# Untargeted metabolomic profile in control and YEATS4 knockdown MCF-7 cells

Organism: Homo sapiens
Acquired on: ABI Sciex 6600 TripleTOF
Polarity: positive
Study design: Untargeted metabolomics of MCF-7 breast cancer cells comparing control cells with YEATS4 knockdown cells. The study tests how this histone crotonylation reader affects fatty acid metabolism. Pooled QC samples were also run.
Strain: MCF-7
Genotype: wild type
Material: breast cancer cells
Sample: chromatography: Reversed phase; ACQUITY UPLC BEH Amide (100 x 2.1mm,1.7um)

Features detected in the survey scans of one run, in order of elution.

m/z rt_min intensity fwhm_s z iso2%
132.080 5.90 5.9e3 10 - -
357.193 5.90 3.2e3 5 - -
906.519 5.90 3.0e3 5 1 21
292.113 5.90 3.0e3 10 - -
504.253 5.90 2.7e3 3 - -
213.105 5.90 2.4e3 3 - -
310.125 5.91 4.9e3 8 1 -
255.107 5.91 4.6e3 13 - -
350.116 5.91 4.3e3 5 - -
274.101 5.91 4.2e3 5 - -
332.108 5.91 4.0e3 11 - -
247.137 5.91 3.7e3 3 - -
288.238 5.91 3.1e3 5 1 -
357.188 5.91 3.1e3 5 - -
341.192 5.91 2.2e3 7 - -
410.182 5.91 1.5e3 3 - -
192.081 5.92 4.7e3 8 - -
227.107 5.92 3.6e3 5 - -
145.682 5.92 3.5e3 4 - -
60.082 5.92 2.3e3 3 - -
109.079 5.93 3.2e3 22 - -
187.114 5.93 2.8e3 4 - -
287.144 5.93 2.4e3 4 - -
390.123 5.93 1.6e3 3 - -
168.082 5.93 1.5e3 5 - -
446.291 5.94 3.3e3 4 - -
220.088 5.94 2.8e3 3 - -
126.106 5.94 2.0e3 6 - -
389.229 5.96 6.8e3 4 1 -
190.125 5.96 3.5e3 4 - -
173.098 5.96 3.2e3 5 - -
333.099 5.96 3.0e3 3 - -
246.189 5.96 2.5e3 5 - -
327.179 5.96 2.4e3 5 - -
388.270 5.96 2.4e3 4 - -
217.115 5.96 2.2e3 18 - -
374.125 5.96 2.0e3 4 - -
381.096 5.96 1.9e3 7 - -
363.147 5.96 1.8e3 7 - -
257.100 5.97 5.4e3 4 - -
279.170 5.97 3.0e3 14 - -
116.074 5.97 2.9e3 11 - -
317.158 5.97 1.8e3 3 - -
547.321 5.98 1.4e4 8 1 8
123.059 5.98 7.3e3 14 - -
289.059 5.98 3.2e3 12 - -
176.134 5.98 2.6e3 4 - -
277.107 5.98 1.8e3 5 - -
295.108 5.98 1.8e3 4 - -
439.159 5.98 1.6e3 3 - -
345.202 5.98 1.5e3 3 - -
364.131 5.99 1.5e3 3 - -
83.063 6.00 1.4e4 5 - -
136.066 6.00 4.5e3 12 - -
388.143 6.00 2.3e3 4 - -
138.107 6.00 2.0e3 5 - -
200.048 6.00 2.0e3 5 - -
704.223 6.00 1.8e3 4 - -
422.123 6.00 1.7e3 14 - -
194.039 6.00 1.5e3 4 - -
467.156 6.01 1.4e4 3 1 -
483.130 6.01 8.8e3 3 - -
93.047 6.01 8.7e3 6 1 -
95.063 6.01 5.7e3 5 - -
81.047 6.01 3.5e3 6 - -
229.126 6.01 2.9e3 8 - -
230.086 6.01 2.7e3 3 - -
82.055 6.01 2.5e3 7 - -
252.154 6.01 2.4e3 4 - -
983.767 6.01 2.0e3 4 - -
250.996 6.01 1.7e3 10 - -
233.121 6.01 1.6e3 3 - -
1131.588 6.01 1.6e3 3 - -
368.105 6.01 1.6e3 4 - -
816.476 6.03 8.7e3 5 3 -
380.163 6.03 7.5e3 6 - -
816.308 6.03 7.4e3 4 3 -
347.115 6.03 6.2e3 3 - -
979.570 6.03 4.4e3 4 - -
979.973 6.03 3.6e3 4 - -
979.773 6.03 3.4e3 4 - -
819.972 6.03 3.2e3 3 3 -
820.138 6.03 3.1e3 5 3 -
642.926 6.03 2.9e3 3 - -
983.969 6.03 2.8e3 6 - -
699.982 6.03 2.5e3 4 - -
984.169 6.03 2.5e3 4 - -
984.373 6.03 2.2e3 4 - -
699.839 6.03 2.0e3 2 - -
756.350 6.03 1.9e3 3 - -
700.122 6.03 1.9e3 4 - -
702.378 6.03 1.5e3 3 - -
308.103 6.03 1.5e3 14 - -
101.062 6.04 1.4e4 2 - -
100.078 6.04 5.0e3 3 - -
457.160 6.04 4.5e3 3 - -
616.220 6.04 3.8e3 3 - -
979.368 6.04 3.7e3 7 1 -
980.175 6.04 2.4e3 5 - -
492.688 6.05 1.6e3 5 - -
962.392 6.06 1.3e4 5 1 17
405.650 6.06 1.1e4 4 2 -
442.146 6.06 6.6e3 5 1 -
240.107 6.06 6.0e3 5 - -
783.331 6.06 6.0e3 3 2 -
746.797 6.06 5.5e3 3 2 -
556.195 6.06 5.0e3 5 - -
618.239 6.06 4.5e3 4 - -
261.615 6.06 4.5e3 5 - -
621.248 6.06 4.2e3 5 2 -
942.397 6.06 3.7e3 4 - -
397.663 6.06 3.0e3 5 - -
369.074 6.06 2.6e3 15 - -
606.245 6.06 2.3e3 5 - -
306.100 6.06 2.2e3 7 - -
159.655 6.06 2.1e3 3 - -
1125.437 6.06 2.0e3 3 - -
544.214 6.06 2.0e3 3 - -
867.314 6.06 1.7e3 5 - -
355.088 6.06 1.6e3 8 - -
722.252 6.06 1.6e3 5 - -
534.205 6.07 1.5e4 4 - -
654.775 6.07 1.5e4 3 - -
662.767 6.07 1.4e4 3 - -
526.220 6.07 1.2e4 3 - -
361.222 6.07 1.2e4 3 1 -
802.320 6.07 1.2e4 4 - -
363.102 6.07 1.1e4 8 - -
356.092 6.07 1.1e4 4 1 -
1029.462 6.07 1.0e4 3 1 -
797.338 6.07 9.7e3 3 - -
619.212 6.07 8.8e3 5 1 -
956.374 6.07 8.7e3 3 1 -
1067.423 6.07 8.6e3 3 1 -
794.832 6.07 8.5e3 3 - -
417.251 6.07 8.4e3 3 - -
940.392 6.07 7.8e3 4 - -
673.763 6.07 7.7e3 3 - -
922.889 6.07 7.2e3 3 - -
522.224 6.07 6.2e3 5 - -
919.882 6.07 5.0e3 3 - -
189.092 6.07 4.9e3 5 - -
780.334 6.07 4.6e3 3 - -
669.767 6.07 4.1e3 4 - -
1048.434 6.07 3.7e3 2 - -
971.392 6.07 3.6e3 5 - -
699.254 6.07 2.7e3 3 - -
802.826 6.07 2.5e3 3 - -
820.327 6.07 2.5e3 2 - -
613.204 6.07 2.5e3 3 - -
546.210 6.07 2.0e3 5 - -
897.315 6.07 2.0e3 3 - -
965.374 6.07 2.0e3 3 - -
378.078 6.07 1.6e3 3 - -
537.718 6.08 1.3e4 4 - -
125.004 6.08 6.5e3 4 - -
655.275 6.08 5.4e3 3 - -
534.706 6.08 4.5e3 3 - -
898.307 6.08 4.2e3 4 - -
541.229 6.08 4.0e3 6 - -
593.216 6.08 3.6e3 4 1 -
83.011 6.08 2.9e3 3 - -
677.228 6.08 2.3e3 2 - -
854.341 6.08 2.1e3 5 - -
408.655 6.08 2.0e3 4 2 -
166.066 6.08 1.6e3 4 - -
708.265 6.08 1.6e3 5 - -
1124.435 6.08 1.6e3 4 - -
283.121 6.09 1.3e4 5 - -
721.249 6.09 5.5e3 6 - -
978.366 6.09 3.5e3 5 - -
601.199 6.09 2.7e3 4 - -
657.170 6.09 2.6e3 6 - -
295.105 6.09 2.0e3 4 - -
664.253 6.09 2.0e3 5 - -
818.296 6.09 2.0e3 4 - -
557.191 6.09 1.6e3 4 - -
876.340 6.09 1.6e3 5 - -
555.190 6.10 1.5e4 6 - -
384.081 6.10 1.0e4 4 - -
322.117 6.10 9.5e3 4 1 -
641.198 6.10 8.9e3 5 - -
545.201 6.10 8.1e3 4 - -
336.101 6.10 8.1e3 9 - -
706.278 6.10 5.2e3 6 1 -
364.099 6.10 4.9e3 6 - -
400.060 6.10 2.8e3 4 - -
640.196 6.10 2.5e3 6 - -
340.115 6.10 2.1e3 4 - -
440.081 6.10 2.0e3 3 - -
643.200 6.10 2.0e3 3 - -
762.308 6.10 2.0e3 3 - -
343.092 6.10 1.6e3 6 - -
552.204 6.10 1.6e3 4 - -
457.170 6.10 1.6e3 4 - -
320.105 6.11 1.4e4 3 - -
455.204 6.11 9.0e3 3 - -
404.145 6.11 7.2e3 3 1 -
367.081 6.11 4.8e3 21 - -
344.089 6.11 4.3e3 6 - -
